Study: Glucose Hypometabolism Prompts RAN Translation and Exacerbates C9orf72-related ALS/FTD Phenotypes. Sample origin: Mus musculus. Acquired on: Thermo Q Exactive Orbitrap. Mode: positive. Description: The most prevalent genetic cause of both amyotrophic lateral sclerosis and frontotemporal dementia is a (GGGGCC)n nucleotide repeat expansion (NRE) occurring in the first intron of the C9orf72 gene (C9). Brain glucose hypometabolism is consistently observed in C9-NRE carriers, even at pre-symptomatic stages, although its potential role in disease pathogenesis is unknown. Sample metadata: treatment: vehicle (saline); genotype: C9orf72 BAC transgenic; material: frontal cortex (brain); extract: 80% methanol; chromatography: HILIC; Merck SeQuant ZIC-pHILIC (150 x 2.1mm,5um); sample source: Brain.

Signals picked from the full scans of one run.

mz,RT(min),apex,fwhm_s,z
163.139,3.10,2.1e4,33,-
316.079,3.15,1.7e4,14,-
354.284,3.17,2.2e4,135,-
85.076,3.17,1.5e4,10,-
206.190,3.19,2.5e5,35,1
214.144,3.19,2.4e4,138,-
292.226,3.19,2.0e4,25,-
134.044,3.19,1.6e4,19,-
298.096,3.23,2.7e5,28,1
165.136,3.23,2.2e4,122,-
250.050,3.23,2.0e4,27,-
733.461,3.23,1.5e4,13,-
123.050,3.25,7.6e4,8,-
163.125,3.25,2.5e4,110,-
435.281,3.25,2.1e4,22,-
131.118,3.27,3.1e4,66,-
670.088,3.27,2.4e4,8,-
172.111,3.27,1.9e4,10,-
276.026,3.29,2.6e4,10,-
199.990,3.29,2.3e4,14,-
273.166,3.29,2.2e4,48,-
80.037,3.29,1.9e4,11,-
260.185,3.32,3.6e4,47,-
115.123,3.32,2.8e4,132,-
117.065,3.32,2.3e4,152,-
82.042,3.32,1.6e4,25,-
81.047,3.32,1.5e4,19,-
146.980,3.34,2.6e5,163,-
186.185,3.34,6.8e4,112,-
159.099,3.34,2.1e4,76,-
202.107,3.34,2.0e4,69,-
179.127,3.34,1.7e4,16,-
184.060,3.36,1.0e5,19,-
220.169,3.36,6.7e4,36,-
79.021,3.36,1.9e4,14,-
218.103,3.36,1.5e4,9,-
219.174,3.38,2.6e5,46,1
96.063,3.38,4.9e4,165,-
97.076,3.40,1.9e5,20,-
123.060,3.40,1.8e5,19,-
120.065,3.40,6.1e4,37,-
123.047,3.40,4.2e4,17,-
114.055,3.40,3.8e4,163,-
153.077,3.40,2.1e4,125,-
257.148,3.40,1.8e4,111,-
173.164,3.40,1.7e4,15,-
230.247,3.42,3.9e4,51,-
146.060,3.42,2.1e4,31,-
123.050,3.44,1.6e5,18,-
123.061,3.44,7.3e4,19,-
281.229,3.44,3.6e4,51,-
123.046,3.44,3.1e4,18,-
79.041,3.44,2.8e4,19,-
191.163,3.44,2.0e4,121,-
233.914,3.44,1.8e4,14,-
438.377,3.44,1.8e4,116,-
200.237,3.44,1.8e4,32,-
168.076,3.44,1.5e4,89,-
296.098,3.46,2.1e5,29,1
161.092,3.46,1.8e5,22,-
125.062,3.46,5.3e4,18,-
145.985,3.46,2.6e4,125,-
160.096,3.46,2.4e4,113,-
680.477,3.46,1.9e4,33,-
178.122,3.46,1.8e4,13,-
125.059,3.48,6.6e4,19,-
123.062,3.48,3.9e4,18,-
306.242,3.48,2.0e4,33,-
142.049,3.48,1.7e4,29,-
190.097,3.48,1.7e4,25,-
192.174,3.50,8.7e4,32,1
194.190,3.50,2.1e4,17,-
203.183,3.50,1.9e4,22,-
119.060,3.53,6.8e4,20,-
144.174,3.53,5.7e4,26,-
278.210,3.53,3.7e4,75,-
165.085,3.53,3.4e4,20,-
98.060,3.53,2.5e4,60,-
237.203,3.53,2.3e4,33,-
105.074,3.53,1.8e4,80,-
146.117,3.53,1.8e4,12,-
204.174,3.53,1.5e4,26,-
207.123,3.55,2.8e5,245,1
124.052,3.55,2.2e5,19,-
154.049,3.55,7.5e4,19,-
241.203,3.55,5.7e4,60,-
234.161,3.55,3.3e4,36,-
393.296,3.55,3.0e4,73,-
185.092,3.55,3.0e4,87,-
163.125,3.55,2.2e4,33,-
115.050,3.55,2.1e4,146,-
140.143,3.55,1.6e4,27,-
144.065,3.57,6.5e4,39,-
177.065,3.59,5.9e4,18,-
175.047,3.59,3.5e4,16,-
97.039,3.59,3.4e4,154,-
126.074,3.59,2.0e4,120,-
134.044,3.59,2.0e4,91,-
321.165,3.59,1.9e4,114,-
392.286,3.59,1.9e4,44,-
178.035,3.59,1.8e4,100,-
106.971,3.59,1.6e4,84,-
280.226,3.61,1.9e5,53,-
202.179,3.61,1.5e5,29,-
236.200,3.61,1.2e5,39,-
200.022,3.61,1.5e4,13,-
206.153,3.63,4.3e4,26,-
158.190,3.63,2.7e4,59,-
150.077,3.63,2.1e4,34,-
233.914,3.63,1.6e4,15,-
162.112,3.63,1.5e4,32,-
256.174,3.63,1.5e4,62,-
137.071,3.66,6.5e4,104,-
150.058,3.66,5.0e4,21,-
150.127,3.66,4.0e4,26,-
143.117,3.68,3.9e4,33,-
191.081,3.68,1.8e4,20,-
210.169,3.70,2.0e4,62,-
271.165,3.70,1.9e4,115,-
209.138,3.70,1.5e4,84,-
366.916,3.70,1.5e4,27,-
200.127,3.70,1.4e4,9,-
167.092,3.72,8.7e4,20,-
264.195,3.72,3.2e4,41,-
394.351,3.72,2.1e4,118,-
250.050,3.72,1.6e4,21,-
98.071,3.72,1.5e4,7,-
159.076,3.72,1.5e4,14,-
133.076,3.75,4.0e4,23,-
188.164,3.75,1.6e4,20,-
168.113,3.75,1.5e4,16,-
127.086,3.77,9.5e4,58,-
147.076,3.77,7.8e4,23,-
178.158,3.79,8.8e4,29,-
224.127,3.79,2.4e4,52,-
129.146,3.79,2.1e4,122,-
218.153,3.79,2.0e4,110,-
929.573,3.79,1.8e4,20,-
165.065,3.79,1.7e4,74,-
141.102,3.81,1.3e5,34,-
170.092,3.81,4.6e4,35,-
186.221,3.86,2.6e4,50,-
100.039,3.90,4.3e4,131,-
140.070,3.90,2.8e4,142,-
555.854,3.90,1.6e4,8,-
204.122,3.90,1.6e4,73,-
190.158,3.90,1.5e4,48,-
166.097,3.93,1.5e5,339,-
108.068,3.93,9.6e4,176,-
127.131,3.93,3.3e4,27,-
684.200,3.93,2.6e4,131,-
115.063,3.93,2.1e4,137,-
107.966,3.95,1.5e4,23,-
250.092,3.97,2.7e5,22,1
247.096,3.97,3.7e4,157,-
192.138,3.97,3.2e4,31,-
188.091,3.97,1.7e4,19,-
93.044,3.97,1.6e4,70,-
202.216,3.99,7.6e4,35,-
267.214,3.99,3.7e4,42,-
680.477,3.99,1.9e4,34,-
186.168,3.99,1.5e4,33,-
163.126,4.02,2.6e4,30,-
226.158,4.02,2.2e4,42,-
163.139,4.04,2.2e4,34,-
296.221,4.04,1.9e4,41,-
266.210,4.06,2.2e5,41,-
152.106,4.06,1.9e4,47,-
164.070,4.06,1.5e4,46,-
118.122,4.08,7.0e4,22,-
211.126,4.08,5.0e4,74,-
217.104,4.08,2.5e4,38,-
209.110,4.08,1.5e4,15,-
140.081,4.11,5.9e4,18,-
246.242,4.11,2.0e4,66,-
626.396,4.11,1.6e4,15,-
179.127,4.11,1.6e4,38,-
218.103,4.11,1.5e4,67,-
302.195,4.11,1.4e4,16,-
239.148,4.13,1.7e4,77,-
204.086,4.13,1.6e4,44,-
482.403,4.13,1.4e4,16,-
209.172,4.15,1.5e5,26,-
213.113,4.15,2.0e4,90,-
120.055,4.17,9.6e4,161,-
188.143,4.17,2.2e4,37,-
138.127,4.17,1.8e4,23,-
160.133,4.17,1.5e4,24,-
172.169,4.20,7.4e4,232,-
256.132,4.20,3.9e4,31,-
170.081,4.20,2.9e4,45,-
316.079,4.20,1.5e4,12,-
244.932,4.22,2.6e4,152,-
164.143,4.24,1.7e5,31,1
173.164,4.24,1.5e4,43,-
196.125,4.24,1.4e4,26,-
206.027,4.24,1.4e4,11,-
174.148,4.26,5.9e4,23,-
132.065,4.26,2.3e4,152,-
195.087,4.26,1.6e4,47,-
217.154,4.29,2.3e4,35,-
202.143,4.29,2.1e4,102,-
75.055,4.29,1.5e4,11,-
538.161,4.29,1.5e4,28,-
366.916,4.29,1.4e4,42,-
134.060,4.31,2.4e4,123,-
233.914,4.31,2.2e4,62,-
121.064,4.31,1.7e4,27,-
149.059,4.31,1.5e4,72,-
149.071,4.33,6.5e4,37,-
106.050,4.33,2.5e4,35,-
358.206,4.33,2.1e4,23,-
163.139,4.33,2.0e4,20,-
186.167,4.33,1.6e4,14,-
195.149,4.33,1.5e4,11,-
252.195,4.35,1.3e5,39,-
754.974,4.35,1.6e4,16,-
294.205,4.35,1.5e4,57,-
83.057,4.38,2.8e4,32,-
265.176,4.38,1.4e4,33,-
130.153,4.40,2.3e4,28,-
237.122,4.40,1.5e4,47,-
252.108,4.42,7.7e4,20,-
295.164,4.42,2.0e4,37,-
159.099,4.42,1.5e4,34,-
611.720,4.42,1.5e4,20,-
328.211,4.45,1.7e5,27,1
234.184,4.45,1.5e4,22,-
162.127,4.47,4.0e4,30,-
86.023,4.47,3.4e4,141,-
253.198,4.47,2.1e4,38,-
626.396,4.47,1.9e4,11,-
145.097,4.49,4.9e4,22,-
163.125,4.49,2.2e4,22,-
288.289,4.49,1.6e4,9,-
178.122,4.51,1.2e5,24,1
186.075,4.54,1.7e4,56,-
321.912,4.54,1.5e4,12,-
163.139,4.56,2.0e4,18,-
142.050,4.56,2.0e4,68,-
166.122,4.56,1.7e4,26,-
237.195,4.58,1.5e4,38,-
163.126,4.63,2.3e4,8,-
176.143,4.63,2.2e4,41,-
640.402,4.63,2.1e4,16,-
173.164,4.63,1.8e4,30,-
155.154,4.63,1.7e4,24,-
191.081,4.63,1.5e4,24,-
118.122,4.65,1.2e5,16,-
130.154,4.65,4.9e4,23,-
244.153,4.65,3.2e4,23,-
179.035,4.65,1.8e4,31,-
199.107,4.65,1.8e4,109,-
105.074,4.65,1.7e4,38,-
130.163,4.67,2.9e4,19,-
131.156,4.67,2.4e4,18,-
152.948,4.67,1.9e4,66,-
130.165,4.67,1.5e4,15,-
179.994,4.69,2.2e4,117,-
194.153,4.72,1.7e5,30,1
109.076,4.72,3.2e4,150,-
80.037,4.72,1.8e4,82,-
164.006,4.72,1.8e4,46,-
264.158,4.74,2.2e4,32,-
200.106,4.74,2.1e4,38,-
162.054,4.74,1.6e4,39,-
297.082,4.76,7.5e4,18,-
186.127,4.76,2.8e4,36,-
319.063,4.76,2.5e4,15,-
131.089,4.76,2.2e4,89,-
235.912,4.78,2.0e4,64,-
118.065,4.78,1.4e4,43,-
240.101,4.81,7.4e4,18,1
284.163,4.81,5.5e4,32,-
155.070,4.81,5.1e4,14,-
163.139,4.81,2.2e4,18,-
131.117,4.81,1.8e4,53,-
279.080,4.81,1.5e4,11,-
173.080,4.83,2.8e5,12,1
174.185,4.83,8.4e4,29,-
273.072,4.83,7.8e4,14,-
262.981,4.83,2.6e4,52,-
163.125,4.83,2.2e4,26,-
206.027,4.83,1.6e4,35,-
111.044,4.83,1.5e4,18,-
314.180,4.85,3.1e4,18,-
163.126,4.85,2.1e4,25,-
98.071,4.85,1.8e4,80,-
201.138,4.87,6.4e4,32,-
162.008,4.87,3.4e4,66,-
185.021,4.87,1.8e4,50,-
132.055,4.90,1.6e4,15,-
242.230,4.90,1.6e4,13,-
183.112,4.90,1.5e4,39,-
207.077,4.90,1.5e4,22,-
148.112,4.90,1.4e4,21,-
392.286,4.92,2.1e4,73,-
908.062,4.92,2.0e4,16,-
220.970,4.92,1.6e4,47,-
222.004,4.94,6.7e4,78,-
183.061,4.94,2.2e4,84,-
192.114,4.94,1.6e4,8,-
154.122,4.96,2.8e4,35,-
231.123,4.96,1.9e4,78,-
203.154,4.96,1.9e4,14,-
538.161,4.96,1.4e4,23,-
122.547,4.98,2.2e4,29,-
182.190,4.98,2.2e4,21,-
210.169,4.98,1.7e4,35,-
612.180,4.98,1.5e4,23,-
130.122,5.01,5.8e4,25,-
176.139,5.01,3.7e4,16,-
293.169,5.01,3.3e4,10,-
208.074,5.01,2.7e4,42,-
222.148,5.01,2.1e4,75,-
82.042,5.01,2.1e4,98,-
152.143,5.01,2.0e4,10,-
93.044,5.01,2.0e4,8,-
154.049,5.01,1.9e4,10,-
224.127,5.01,1.8e4,14,-
186.168,5.01,1.6e4,23,-
121.076,5.01,1.5e4,49,-
210.112,5.03,7.5e4,40,-
200.164,5.03,4.1e4,18,-
136.050,5.03,2.5e4,8,-
193.133,5.03,2.3e4,45,-
190.122,5.03,2.2e4,37,-
184.169,5.03,2.0e4,20,-
468.063,5.03,2.0e4,6,-
479.642,5.03,1.9e4,14,-
244.226,5.03,1.8e4,37,-
216.195,5.03,1.7e4,9,-
225.071,5.03,1.7e4,30,-
102.127,5.05,2.4e5,12,-
188.127,5.05,4.7e4,11,-
123.091,5.05,4.1e4,25,-
180.044,5.05,3.9e4,41,-
329.004,5.05,3.3e4,38,-
625.726,5.05,3.3e4,21,-
170.153,5.05,2.9e4,13,-
169.133,5.05,2.9e4,21,-
537.164,5.05,2.8e4,15,-
73.027,5.05,2.6e4,9,-
218.153,5.05,2.2e4,17,-
144.138,5.07,1.7e5,17,-
164.106,5.07,9.3e4,20,-
124.112,5.07,6.0e4,102,-
203.138,5.07,5.8e4,13,-
239.138,5.07,4.9e4,7,-
373.078,5.07,4.0e4,25,-
166.051,5.07,4.0e4,47,-
152.081,5.07,3.3e4,43,-
268.063,5.07,3.2e4,5,-
669.140,5.09,3.5e4,9,-
135.055,5.09,3.4e4,122,-
327.007,5.09,2.9e4,6,-
248.169,5.11,1.6e5,204,-
293.102,5.11,1.6e5,17,-
268.054,5.11,1.0e5,18,-
390.087,5.11,9.2e4,26,-
596.375,5.11,8.7e4,7,-
371.079,5.11,7.2e4,14,-
162.127,5.11,4.1e4,13,-
441.269,5.11,4.0e4,6,-
388.051,5.11,2.2e4,7,-
126.102,5.11,1.8e4,10,-
232.169,5.13,8.0e4,40,-
218.211,5.13,7.6e4,17,-
194.084,5.13,7.0e4,17,-
461.179,5.13,5.5e4,15,-
268.199,5.13,5.0e4,15,-
268.126,5.15,2.7e5,20,-
112.112,5.15,6.8e4,296,-
230.139,5.15,6.6e4,190,-
885.545,5.15,6.3e4,12,-
104.107,5.15,6.0e4,13,-
144.174,5.15,6.0e4,11,-
494.017,5.15,5.4e4,22,-
400.242,5.15,5.3e4,38,-
167.081,5.15,5.3e4,126,-
586.151,5.15,5.1e4,7,-
184.111,5.15,2.4e4,52,-
127.061,5.15,2.2e4,21,-
170.128,5.15,1.8e4,34,-
227.139,5.15,1.5e4,7,-
140.106,5.17,1.8e5,284,-
542.188,5.17,7.5e4,10,-
119.035,5.17,7.5e4,11,-
160.133,5.17,6.8e4,18,-
132.076,5.17,5.6e4,14,-
230.230,5.17,4.1e4,8,-
160.169,5.17,2.1e4,16,-
100.087,5.17,1.5e4,16,-
886.047,5.17,1.4e4,5,-
311.113,5.19,1.2e5,17,-
587.148,5.19,1.2e5,12,-
687.430,5.19,7.7e4,10,-
797.996,5.19,7.1e4,19,-
514.191,5.19,6.6e4,12,-
366.071,5.19,6.4e4,13,-
